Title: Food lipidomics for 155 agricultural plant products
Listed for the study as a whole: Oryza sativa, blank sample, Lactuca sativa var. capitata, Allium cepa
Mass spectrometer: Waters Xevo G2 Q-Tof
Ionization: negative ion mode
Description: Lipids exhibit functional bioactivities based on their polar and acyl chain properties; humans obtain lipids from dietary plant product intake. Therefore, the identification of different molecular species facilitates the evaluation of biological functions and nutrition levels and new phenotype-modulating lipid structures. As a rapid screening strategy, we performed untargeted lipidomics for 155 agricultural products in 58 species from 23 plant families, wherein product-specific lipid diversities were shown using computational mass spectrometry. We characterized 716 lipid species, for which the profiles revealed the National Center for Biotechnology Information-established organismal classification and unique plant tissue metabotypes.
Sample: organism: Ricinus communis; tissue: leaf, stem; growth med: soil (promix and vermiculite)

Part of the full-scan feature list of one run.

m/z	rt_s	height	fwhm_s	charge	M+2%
317.0429	53	2.2e2	2	-	-
949.0595	53	2.3e2	1	-	-
301.0021	54	5.0e2	1	-	-
320.7172	54	4.4e2	6	-	-
134.0339	54	2.3e2	2	-	-
187.8590	54	3.8e2	2	-	-
162.8385	54	3.3e2	3	-	-
160.8416	54	4.5e2	5	-	-
481.0679	54	3.9e2	1	-	-
252.9978	55	2.2e2	2	-	-
106.0406	55	2.0e2	2	-	-
300.9969	55	6.1e2	2	-	-
206.9662	55	4.5e2	2	-	-
291.2005	55	6.8e2	2	-	-
951.0724	56	2.2e2	2	-	-
120.0554	56	4.5e2	1	-	-
432.2557	56	2.5e2	3	-	-
255.8241	56	3.8e2	1	-	-
132.8696	57	2.7e2	6	-	-
239.0688	57	5.6e2	3	-	-
291.1917	57	3.0e2	2	-	-
295.0420	57	2.4e2	2	-	-
162.8352	58	3.2e2	2	-	-
322.7115	58	5.8e2	3	-	-
178.9797	58	3.5e2	2	-	-
265.1479	58	3.5e2	3	-	-
102.9514	58	3.1e2	2	-	-
187.8592	59	3.3e2	3	-	-
141.8669	59	2.3e2	1	-	-
221.8458	59	6.2e2	3	-	-
318.7154	59	3.4e2	2	-	-
463.0853	59	2.7e2	2	-	-
300.9972	60	4.2e2	4	-	-
633.0800	60	5.0e2	4	-	-
320.7164	60	4.0e2	4	-	-
160.8437	60	3.4e2	4	-	-
261.8937	60	4.2e2	2	-	-
142.8858	60	3.7e2	4	-	-
483.0729	61	4.8e2	2	-	-
206.9699	61	3.9e2	3	-	-
